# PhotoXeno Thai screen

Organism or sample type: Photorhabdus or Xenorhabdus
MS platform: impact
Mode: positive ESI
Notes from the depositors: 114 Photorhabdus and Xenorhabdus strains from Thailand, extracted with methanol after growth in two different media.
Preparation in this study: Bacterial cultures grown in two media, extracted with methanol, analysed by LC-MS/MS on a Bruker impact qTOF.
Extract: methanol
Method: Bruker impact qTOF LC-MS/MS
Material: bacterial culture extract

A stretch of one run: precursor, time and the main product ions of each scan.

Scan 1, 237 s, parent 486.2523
243.134/100.0
132.101/66.7
197.128/63.1
245.115/37.6
244.131/25.5
217.134/25.0
341.181/20.7
120.080/16.7
198.131/8.5
147.076/6.2
213.123/5.9
225.124/5.8
133.104/4.5
246.117/4.5
98.059/3.5
129.066/3.1
126.054/3.0
130.049/2.9
116.070/2.8
218.137/2.8
342.185/2.7
141.065/2.2
226.120/2.0

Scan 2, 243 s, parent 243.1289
132.101/100.0
117.056/66.5
182.018/64.6
180.021/36.7
143.072/23.8
130.064/22.9
154.023/22.7
158.084/20.0
197.128/18.3
181.025/16.0
131.071/15.0
152.026/12.7
118.060/12.1
168.039/9.5
183.021/9.1
133.104/8.0
195.049/7.9
129.065/7.8
224.029/7.0
115.054/6.9
116.048/6.2
144.076/6.1
159.088/5.5
157.076/5.3
178.024/5.1
153.029/4.8
166.041/4.7
179.030/4.7

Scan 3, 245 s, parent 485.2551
245.113/100.0
243.134/42.5
217.133/33.4
197.128/24.0
132.101/20.7
244.130/13.5
222.032/12.7
120.080/12.0
341.182/10.4
224.029/9.7
239.058/7.8
365.230/7.5
246.117/6.5
180.021/6.0
279.134/5.7
376.186/5.0
241.055/4.8
392.182/4.8
182.018/4.8
213.123/4.5
365.732/3.8
211.144/3.3
223.035/3.2
147.076/3.0
342.183/2.9
218.137/2.8
126.054/2.7
225.124/2.7

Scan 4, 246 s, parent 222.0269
117.056/100.0
180.021/37.5
143.072/29.1
152.026/20.8
182.017/15.4
115.053/13.9
107.048/10.4
142.064/9.1
177.033/8.5
116.049/8.4
154.023/8.4
118.060/8.3
141.056/8.0
181.076/7.3
176.026/6.8
154.064/4.8
181.025/4.7
144.053/4.6
150.077/4.4
140.049/4.4
191.086/4.1
120.079/3.9
151.016/3.8
160.075/3.6
130.063/3.2
144.077/3.1
178.040/2.7
114.044/2.7

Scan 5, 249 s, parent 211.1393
154.073/100.0
98.059/75.0
138.127/45.1
183.149/35.8
114.091/30.6
155.154/17.1
153.065/16.6
155.078/8.5
137.070/7.5
126.078/7.1
127.086/6.9
110.059/5.1
166.122/4.7
113.070/4.5
112.026/4.2
139.131/4.1
194.117/3.7
99.062/3.4
184.152/3.3
96.043/3.1
125.070/3.1
109.087/2.9
99.090/2.8
126.043/2.8
97.064/2.4
115.094/2.3
97.038/2.2
156.157/2.1

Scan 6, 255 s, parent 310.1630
244.165/100.0
104.052/88.9
147.112/32.8
217.133/24.7
129.102/19.7
120.080/15.4
130.086/13.2
245.168/11.5
226.155/10.9
245.129/10.5
245.149/7.9
101.106/4.3
105.054/4.1
106.048/3.9
218.137/3.9
300.170/3.9
286.165/3.7
116.069/2.6
310.168/2.1
308.104/2.1
148.115/2.0

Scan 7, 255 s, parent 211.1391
154.073/100.0
98.059/78.9
138.127/67.4
114.090/44.0
183.149/34.4
153.066/18.1
155.153/17.6
166.123/14.8
155.079/11.7
112.025/11.3
127.085/8.3
194.116/7.6
139.130/6.9
113.070/6.4
126.078/6.2
167.060/6.1
137.071/5.6
99.062/5.3
184.153/5.3
124.111/4.8
97.038/4.2
96.042/3.9
99.092/3.9
125.070/3.6
140.049/3.5
97.063/3.3
97.077/3.1
167.126/3.0

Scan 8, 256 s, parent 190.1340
107.048/100.0
120.080/84.1
148.075/63.4
164.106/31.0
163.087/19.0
103.054/10.6
118.065/9.3
149.080/9.1
106.065/8.4
108.052/8.4
146.058/7.7
150.090/6.5
176.107/4.5
128.067/4.4
149.106/4.4
124.074/3.9
144.046/3.9
125.095/3.9
177.108/3.8
151.122/3.7
121.085/3.6
105.069/3.6
134.057/3.5
170.062/3.4
115.051/3.2
135.044/3.2
143.073/3.2
110.095/3.0

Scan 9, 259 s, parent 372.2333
372.238/100.0
279.198/33.3
279.699/8.6
188.070/7.4
159.092/6.0
126.102/3.5
230.165/3.2
205.097/3.1
256.212/1.8
112.086/1.8
284.208/1.7
239.186/1.7
342.713/1.7
115.086/1.7
280.200/1.6
363.724/1.6
301.234/1.6
253.165/1.1
355.211/1.0
130.065/1.0
221.157/0.9
140.082/0.9
270.192/0.8
341.215/0.8
283.224/0.8
222.160/0.7
364.226/0.7
304.166/0.7

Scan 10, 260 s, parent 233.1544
130.065/100.0
188.070/79.4
159.092/78.4
170.060/39.8
146.059/30.1
112.086/26.2
132.080/19.4
157.108/18.1
228.182/16.0
144.080/14.6
118.064/12.2
211.154/11.3
131.069/11.3
213.811/11.1
184.126/10.7
142.064/9.8
115.086/8.8
225.171/7.7
183.150/7.6
189.074/7.5
169.133/7.0
160.094/6.8
185.103/6.5
113.070/6.0
129.101/5.0
170.129/4.9
171.065/4.7
95.059/4.6

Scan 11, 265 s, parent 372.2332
372.237/100.0
279.198/30.9
279.699/8.9
188.070/7.1
159.092/5.7
126.102/3.5
223.157/3.2
205.097/2.8
270.192/2.3
225.171/2.2
112.086/2.0
342.713/1.9
242.197/1.6
287.219/1.6
280.200/1.5
363.725/1.5
115.086/1.4
239.150/1.4
256.195/1.2
355.211/1.1
214.150/1.0
130.065/0.9
140.081/0.8
269.208/0.8
146.060/0.8
341.215/0.7
208.145/0.7
343.215/0.7

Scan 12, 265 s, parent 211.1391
98.059/100.0
114.090/56.5
138.127/51.0
154.073/29.6
183.149/26.5
155.153/9.0
127.086/9.0
110.059/7.2
153.065/6.1
99.062/6.0
194.117/5.0
139.130/4.7
115.093/4.6
167.154/3.9
166.122/3.3
125.070/3.2
96.079/2.8
184.152/2.6
137.071/2.4
155.076/2.3
112.026/2.3
165.139/2.1
